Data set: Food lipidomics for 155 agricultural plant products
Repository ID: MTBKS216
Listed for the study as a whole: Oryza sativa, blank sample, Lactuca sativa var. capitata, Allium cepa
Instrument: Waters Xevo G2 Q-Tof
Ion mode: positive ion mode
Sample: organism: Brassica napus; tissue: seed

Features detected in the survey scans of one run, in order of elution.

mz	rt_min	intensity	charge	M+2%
772.2589	6.75	8.5e2	-	-
824.7210	6.75	6.1e2	1	-
441.2943	6.75	6.0e2	-	-
954.8026	6.75	4.5e2	-	-
948.7989	6.76	9.3e2	-	-
773.2597	6.76	9.0e2	-	-
962.8047	6.76	5.6e2	-	-
1001.8168	6.76	5.1e2	-	-
198.1573	6.76	4.6e2	-	-
939.7601	6.76	4.0e2	-	-
1050.8719	6.76	3.6e2	-	-
921.7651	6.76	3.3e2	-	-
413.2582	6.76	3.1e2	-	-
722.6446	6.77	9.8e2	-	-
774.2729	6.77	9.7e2	1	-
338.3389	6.77	9.2e2	-	-
103.1133	6.77	8.3e2	-	-
948.7669	6.77	7.9e2	-	-
824.7398	6.77	7.3e2	-	-
954.7774	6.77	5.1e2	-	-
156.1155	6.77	4.4e2	-	-
925.7758	6.77	4.2e2	-	-
130.0515	6.77	3.9e2	-	-
974.8059	6.77	1.0e3	-	-
293.1774	6.77	5.9e2	-	-
1019.8405	6.77	4.3e2	-	-
888.7619	6.78	9.2e2	-	-
722.6719	6.78	8.6e2	-	-
772.2808	6.78	8.1e2	-	-
964.7712	6.78	5.8e2	-	-
401.2144	6.78	3.7e2	-	-
1010.8454	6.78	6.7e2	-	-
949.8016	6.78	6.4e2	-	-
146.9812	6.78	4.2e2	-	-
158.1547	6.78	3.3e2	-	-
862.7446	6.79	1.2e3	-	-
1006.8555	6.79	1.0e3	-	-
889.7706	6.79	1.0e3	-	-
965.7841	6.79	7.5e2	-	-
925.7598	6.79	7.4e2	-	-
1008.8604	6.79	6.2e2	-	-
969.8095	6.79	4.7e2	-	-
199.1708	6.79	4.6e2	-	-
896.7286	6.79	4.5e2	-	-
973.8036	6.79	4.4e2	-	-
293.1837	6.79	4.3e2	-	-
179.0684	6.79	3.1e2	-	-
251.1848	6.79	1.8e3	-	-
1006.8373	6.79	1.2e3	-	-
1003.8476	6.79	1.0e3	-	-
988.8456	6.79	9.9e2	-	-
1010.8116	6.79	7.9e2	-	-
1045.8653	6.79	7.1e2	-	-
1026.8551	6.79	6.4e2	-	-
1044.8350	6.79	6.2e2	-	-
989.7554	6.79	5.4e2	1	-
931.7774	6.79	4.8e2	-	-
130.0447	6.79	3.3e2	-	-
1012.8378	6.80	1.5e3	-	-
926.7694	6.80	1.0e3	-	-
976.8153	6.80	8.2e2	1	-
956.7789	6.80	5.1e2	-	-
1017.8264	6.80	4.1e2	-	-
427.3694	6.80	2.0e3	-	-
932.7790	6.80	1.5e3	-	-
1000.8170	6.80	9.2e2	-	-
338.3441	6.80	7.3e2	-	-
1017.8425	6.80	5.2e2	-	-
413.2644	6.80	4.9e2	-	-
903.7618	6.80	3.3e2	-	-
850.7531	6.81	8.5e2	1	-
1015.8746	6.81	8.3e2	-	-
963.7459	6.81	7.5e2	-	-
872.7293	6.81	7.3e2	-	-
990.7815	6.81	6.6e2	-	-
920.8026	6.81	5.0e2	-	-
428.3866	6.81	4.9e2	-	-
1033.8932	6.81	4.5e2	-	-
1049.7902	6.81	4.0e2	-	-
930.7466	6.81	3.8e2	-	-
167.0373	6.81	3.7e2	-	-
899.7580	6.81	3.3e2	-	-
1004.8531	6.81	1.7e3	1	-
279.1581	6.81	1.3e3	-	-
914.7594	6.81	1.0e3	-	-
935.8138	6.81	7.0e2	-	-
237.1725	6.81	6.9e2	-	-
519.2852	6.81	6.9e2	-	-
897.7667	6.81	3.1e2	-	-
987.8385	6.82	1.6e3	-	-
974.7966	6.82	1.1e3	-	-
195.1217	6.82	9.1e2	-	-
103.1112	6.82	9.1e2	-	-
968.7939	6.82	7.5e2	-	-
1008.8039	6.82	7.0e2	-	-
980.7971	6.82	5.2e2	-	-
947.8051	6.82	4.7e2	-	-
117.0919	6.82	4.6e2	-	-
1019.8519	6.82	3.6e2	-	-
684.6125	6.82	3.6e2	-	-
983.7622	6.82	3.4e2	-	-
948.7881	6.82	8.7e2	-	-
1059.8915	6.82	5.0e2	-	-
1018.8289	6.82	3.8e2	-	-
925.7509	6.83	1.5e3	1	-
983.8166	6.83	9.3e2	-	-
450.3468	6.83	3.7e2	-	-
125.9322	6.83	3.5e2	-	-
182.1905	6.83	3.4e2	-	-
119.0890	6.83	3.4e2	-	-
954.7939	6.83	3.3e2	-	-
889.6810	6.84	1.3e3	-	-
890.7699	6.84	1.1e3	-	-
193.1460	6.84	8.5e2	-	-
967.7839	6.84	8.5e2	-	-
975.8323	6.84	8.4e2	-	-
384.3506	6.84	4.7e2	-	-
444.3999	6.85	8.7e2	-	-
519.2959	6.85	6.6e2	-	-
1048.8661	6.85	6.5e2	-	-
981.7987	6.85	4.5e2	-	-
1044.8475	6.85	4.0e2	-	-
1065.8740	6.85	4.0e2	-	-
979.8450	6.85	3.4e2	-	-
903.8211	6.85	3.2e2	-	-
929.7723	6.86	6.9e2	-	-
963.7973	6.86	6.0e2	-	-
1029.8329	6.86	5.2e2	-	-
957.7987	6.86	5.0e2	-	-
927.7769	6.86	3.6e2	-	-
955.7528	6.86	3.1e2	-	-
517.2876	6.88	8.4e2	-	-
887.7519	6.88	7.7e2	-	-
853.7190	6.88	6.9e2	1	-
946.7998	6.88	5.1e2	-	-
867.7073	6.88	4.9e2	-	-
327.0779	6.88	3.3e2	-	-
989.8587	6.89	1.8e3	-	-
952.7468	6.89	1.1e3	-	-
1033.8692	6.89	1.0e3	-	-
151.1016	6.89	8.7e2	-	-
1042.8906	6.89	8.4e2	-	-
893.7092	6.89	7.9e2	-	-
1008.8272	6.89	7.5e2	-	-
1076.8942	6.89	7.3e2	-	-
309.2162	6.89	7.0e2	-	-
1027.8453	6.89	7.0e2	-	-
1007.8587	6.89	5.7e2	-	-
965.8196	6.89	5.3e2	-	-
993.7956	6.89	4.8e2	-	-
146.9808	6.89	3.2e2	-	-
941.8001	6.90	1.7e3	-	-
139.0451	6.90	1.0e3	-	-
1016.8665	6.90	6.0e2	-	-
836.6844	6.90	5.2e2	-	-
915.6904	6.91	8.8e2	1	-
975.8061	6.92	8.8e2	-	-
572.5380	6.92	6.6e2	-	-
893.7330	6.92	6.5e2	-	-
1036.8131	6.92	4.2e2	-	-
1046.8474	6.92	4.2e2	-	-
1047.8868	6.92	3.2e2	-	-
659.5752	6.92	3.1e2	-	-
1074.8793	6.93	1.6e3	-	-
966.7984	6.93	1.4e3	-	-
989.7961	6.93	8.5e2	-	-
444.4035	6.93	7.6e2	-	-
913.7700	6.93	7.0e2	-	-
968.8073	6.93	6.9e2	-	-
144.9856	6.93	5.4e2	-	-
427.3771	6.94	2.0e3	-	-
886.7451	6.94	1.1e3	-	-
982.7709	6.94	7.9e2	-	-
646.6039	6.94	7.4e2	-	-
237.1727	6.94	6.1e2	-	-
935.8321	6.94	5.4e2	-	-
1025.8098	6.94	5.4e2	-	-
418.2446	6.94	4.2e2	-	-
1079.8715	6.94	3.2e2	-	-
1027.8176	6.94	3.1e2	-	-
1001.8486	6.94	1.1e3	-	-
963.8170	6.94	9.1e2	-	-
998.8264	6.94	8.2e2	-	-
1061.9163	6.94	6.6e2	-	-
1079.8364	6.94	6.4e2	-	-
421.3322	6.94	5.7e2	-	-
1057.8643	6.94	3.5e2	-	-
1002.8344	6.95	1.6e3	-	-
1038.8627	6.95	9.7e2	-	-
834.7155	6.95	7.9e2	-	-
1005.7333	6.95	7.1e2	-	-
873.7373	6.95	5.4e2	-	-
955.7848	6.95	5.2e2	-	-
111.0945	6.95	5.1e2	-	-
904.7822	6.95	4.1e2	-	-
1033.7988	6.95	3.9e2	-	-
989.7564	6.95	1.0e3	-	-
926.7795	6.95	1.0e3	1	-
449.3316	6.95	8.7e2	-	-
1056.8887	6.95	8.4e2	1	-
